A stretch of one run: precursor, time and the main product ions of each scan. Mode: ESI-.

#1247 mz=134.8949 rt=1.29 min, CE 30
strong (>30%): 134.8950
medium (5-30%): 62.4089 70.6308 103.8180

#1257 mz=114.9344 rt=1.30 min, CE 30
strong (>30%): 114.9344
medium (5-30%): 54.1352 67.9457

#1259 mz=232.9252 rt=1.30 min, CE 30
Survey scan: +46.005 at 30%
strong (>30%): 56.5248 64.1066 98.5438 141.6998 148.1506 187.2169 232.9255

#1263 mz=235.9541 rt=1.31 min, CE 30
strong (>30%): 119.4113 125.1613 183.3601

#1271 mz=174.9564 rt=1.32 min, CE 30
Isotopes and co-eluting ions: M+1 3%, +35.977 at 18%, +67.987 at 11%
strong (>30%): 146.9616
medium (5-30%): 44.9983 112.0487 118.9669 130.0596 155.9475 156.9439 174.9566
weak (<5%): 85.0299 86.0334 86.0693 111.0457 129.0563 130.0233 131.0616

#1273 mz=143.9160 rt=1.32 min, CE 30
strong (>30%): 99.9261
medium (5-30%): 46.5499 49.2860 56.3204 63.2789 80.2731 124.6682 143.9164

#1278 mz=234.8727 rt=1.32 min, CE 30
strong (>30%): 234.8727
medium (5-30%): 139.3153 169.2994

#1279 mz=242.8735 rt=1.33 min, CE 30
strong (>30%): 242.8737
medium (5-30%): 95.9957 131.9372 174.9576

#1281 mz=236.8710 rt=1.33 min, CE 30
strong (>30%): 236.8711
weak (<5%): 83.8872 158.8936

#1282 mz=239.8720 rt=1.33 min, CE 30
strong (>30%): 239.8719
medium (5-30%): 59.6976 63.7502 95.7869 97.0119 112.2808 147.6557

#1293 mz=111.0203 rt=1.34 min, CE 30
strong (>30%): 41.9987 111.0201
medium (5-30%): 69.0378

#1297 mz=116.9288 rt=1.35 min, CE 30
strong (>30%): 116.9289
weak (<5%): 73.0297 99.9260

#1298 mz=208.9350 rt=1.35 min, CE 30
strong (>30%): 96.7119 167.4548

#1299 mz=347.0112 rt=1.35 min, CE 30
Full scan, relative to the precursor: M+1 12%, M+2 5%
strong (>30%): 74.0894 88.8619 262.8064 272.2883

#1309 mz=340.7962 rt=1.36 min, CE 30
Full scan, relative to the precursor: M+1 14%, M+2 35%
strong (>30%): 67.0165 101.9570 314.1767 340.7975

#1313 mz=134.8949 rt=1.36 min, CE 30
strong (>30%): 134.8951
weak (<5%): 76.9168

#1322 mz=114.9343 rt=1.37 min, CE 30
strong (>30%): 114.9345
medium (5-30%): 40.2221 47.6562 59.2385 82.0631 97.9316 104.8058

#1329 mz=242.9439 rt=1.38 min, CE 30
strong (>30%): 50.4790 89.3309 94.2519 115.6613 128.2462 150.2248 174.0475

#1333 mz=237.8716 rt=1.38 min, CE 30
strong (>30%): 237.8723
medium (5-30%): 98.0253 175.7828 215.9855

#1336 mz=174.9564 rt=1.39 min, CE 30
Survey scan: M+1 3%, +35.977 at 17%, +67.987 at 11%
strong (>30%): 146.9616
medium (5-30%): 44.9983 112.0488 118.9667 130.0595 155.9477 156.9441 174.9561
weak (<5%): 85.0297 86.0331 111.0458 129.0562 130.0233

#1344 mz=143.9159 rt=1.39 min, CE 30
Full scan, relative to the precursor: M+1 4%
strong (>30%): 99.9261
medium (5-30%): 70.0290 105.9104 109.1046 143.9160

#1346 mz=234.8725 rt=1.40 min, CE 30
strong (>30%): 234.8727
weak (<5%): 72.0530 156.8956

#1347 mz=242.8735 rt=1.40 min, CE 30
strong (>30%): 242.8732
medium (5-30%): 123.5713 146.9619

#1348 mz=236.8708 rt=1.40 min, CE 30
strong (>30%): 236.8713
medium (5-30%): 71.0907 75.9367 186.8402

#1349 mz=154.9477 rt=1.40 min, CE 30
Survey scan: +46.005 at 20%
strong (>30%): 43.0349 46.0569 92.9817 111.0199 154.9477

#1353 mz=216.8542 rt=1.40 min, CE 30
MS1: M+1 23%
strong (>30%): 49.1518 49.4951 75.6516 76.0582 88.8927 91.2853 96.7855 99.3415 127.2770 199.8518

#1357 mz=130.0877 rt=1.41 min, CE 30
strong (>30%): 130.0877

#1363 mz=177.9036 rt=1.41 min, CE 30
strong (>30%): 68.6730 91.0991 177.9037

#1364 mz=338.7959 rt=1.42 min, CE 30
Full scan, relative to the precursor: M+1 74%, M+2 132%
strong (>30%): 112.9999 129.3372 142.8418 248.9221

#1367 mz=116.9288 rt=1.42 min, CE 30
strong (>30%): 116.9289
weak (<5%): 73.0298 99.9260

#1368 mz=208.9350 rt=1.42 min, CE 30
strong (>30%): 52.1687 64.8073 68.3496 76.7243 77.4697

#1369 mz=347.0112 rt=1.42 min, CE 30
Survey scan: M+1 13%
strong (>30%): 53.0623 53.1294

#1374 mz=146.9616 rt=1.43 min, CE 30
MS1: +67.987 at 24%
strong (>30%): 43.4960 65.3259 77.0228 117.7027 118.9666

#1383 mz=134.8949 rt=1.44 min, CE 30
strong (>30%): 134.8952
medium (5-30%): 42.3698 50.4449 54.7932 68.8490

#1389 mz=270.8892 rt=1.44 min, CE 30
strong (>30%): 81.7653 114.9348
medium (5-30%): 50.1466 50.2029 74.4141 80.7231 81.1326 104.4544

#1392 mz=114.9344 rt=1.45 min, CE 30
strong (>30%): 114.9345
medium (5-30%): 55.2500 61.2337

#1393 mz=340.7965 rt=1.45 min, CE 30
strong (>30%): 75.7191 99.5632 132.1318 149.0836 251.6662 340.7964

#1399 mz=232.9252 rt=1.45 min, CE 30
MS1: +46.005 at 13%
strong (>30%): 69.3410 73.9938 74.7778 102.6503 232.9264

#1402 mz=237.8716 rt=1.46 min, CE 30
strong (>30%): 237.8719
medium (5-30%): 51.5676 67.5722 113.7388 129.2403

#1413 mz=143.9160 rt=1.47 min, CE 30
strong (>30%): 99.9260
medium (5-30%): 60.6145 75.4127 89.4745 113.6474 140.5372 143.9167

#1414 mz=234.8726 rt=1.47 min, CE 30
strong (>30%): 234.8735
medium (5-30%): 111.9301 138.9497 148.8290

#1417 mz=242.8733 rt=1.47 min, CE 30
strong (>30%): 242.8739
medium (5-30%): 52.8661 58.1580 140.3407 146.9610 174.9585

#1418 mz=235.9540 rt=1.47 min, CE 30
strong (>30%): 73.7029 75.3342 92.8411 102.3662 183.6355

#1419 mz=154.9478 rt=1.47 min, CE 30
strong (>30%): 42.5328 55.7808 58.5980 77.5940 90.9720 111.0206 124.2152 154.9482

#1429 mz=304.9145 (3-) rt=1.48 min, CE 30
strong (>30%): 174.9566 181.3285 273.7747 606.2511

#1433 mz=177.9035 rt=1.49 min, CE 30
strong (>30%): 73.8857 177.9035
medium (5-30%): 115.2503 122.4580 175.4308

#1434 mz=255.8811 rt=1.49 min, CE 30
strong (>30%): 56.2706 57.5794 63.5977 255.8819

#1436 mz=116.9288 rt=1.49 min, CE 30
strong (>30%): 116.9289
weak (<5%): 73.0298 99.9260

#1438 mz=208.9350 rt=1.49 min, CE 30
strong (>30%): 57.7047 59.7586 91.7257 96.1800 134.2779 150.1448

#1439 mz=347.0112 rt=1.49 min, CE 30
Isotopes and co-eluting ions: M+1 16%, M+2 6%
strong (>30%): 56.8223 59.8407 62.7232 74.0779 125.4964

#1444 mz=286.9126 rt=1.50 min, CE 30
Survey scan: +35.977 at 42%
strong (>30%): 68.0144 89.0020 232.9251
medium (5-30%): 64.2097

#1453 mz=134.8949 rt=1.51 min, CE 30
strong (>30%): 134.8950
medium (5-30%): 66.0023 110.0874

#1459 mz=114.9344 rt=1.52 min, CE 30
strong (>30%): 114.9344
medium (5-30%): 55.0916 86.0950 109.3213

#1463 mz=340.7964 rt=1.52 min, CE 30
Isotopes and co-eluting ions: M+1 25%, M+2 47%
strong (>30%): 64.3166 144.3444 340.7963

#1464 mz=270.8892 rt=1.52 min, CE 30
strong (>30%): 114.9344
medium (5-30%): 67.3608 67.9446 86.4495 90.5258 162.6069 178.4365 184.5387 199.8090 231.4596

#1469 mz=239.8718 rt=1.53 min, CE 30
strong (>30%): 239.8717
medium (5-30%): 97.4090 123.2574

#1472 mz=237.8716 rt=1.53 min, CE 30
strong (>30%): 237.8717
medium (5-30%): 80.4107 114.6537 177.0801

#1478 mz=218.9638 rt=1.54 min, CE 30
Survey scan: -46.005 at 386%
strong (>30%): 52.3683

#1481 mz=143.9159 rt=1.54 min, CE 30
strong (>30%): 99.9261
medium (5-30%): 143.9160
weak (<5%): 71.0144 100.9258

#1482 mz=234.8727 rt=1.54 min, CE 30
strong (>30%): 234.8724
medium (5-30%): 210.9276 214.8081 216.8624

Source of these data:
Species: Staphylococcus xylosus
Instrument: Thermo Orbitrap Exploris 120
Study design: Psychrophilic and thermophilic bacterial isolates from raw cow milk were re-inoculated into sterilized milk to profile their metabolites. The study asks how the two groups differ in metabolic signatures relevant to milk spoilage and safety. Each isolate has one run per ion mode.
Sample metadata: group: psychrophile; treatment: psychrophilic isolate inoculated, 6.5 C for 10 days; material: sterilized milk culture; method: negative ion mode; strain: isolate E63
Title: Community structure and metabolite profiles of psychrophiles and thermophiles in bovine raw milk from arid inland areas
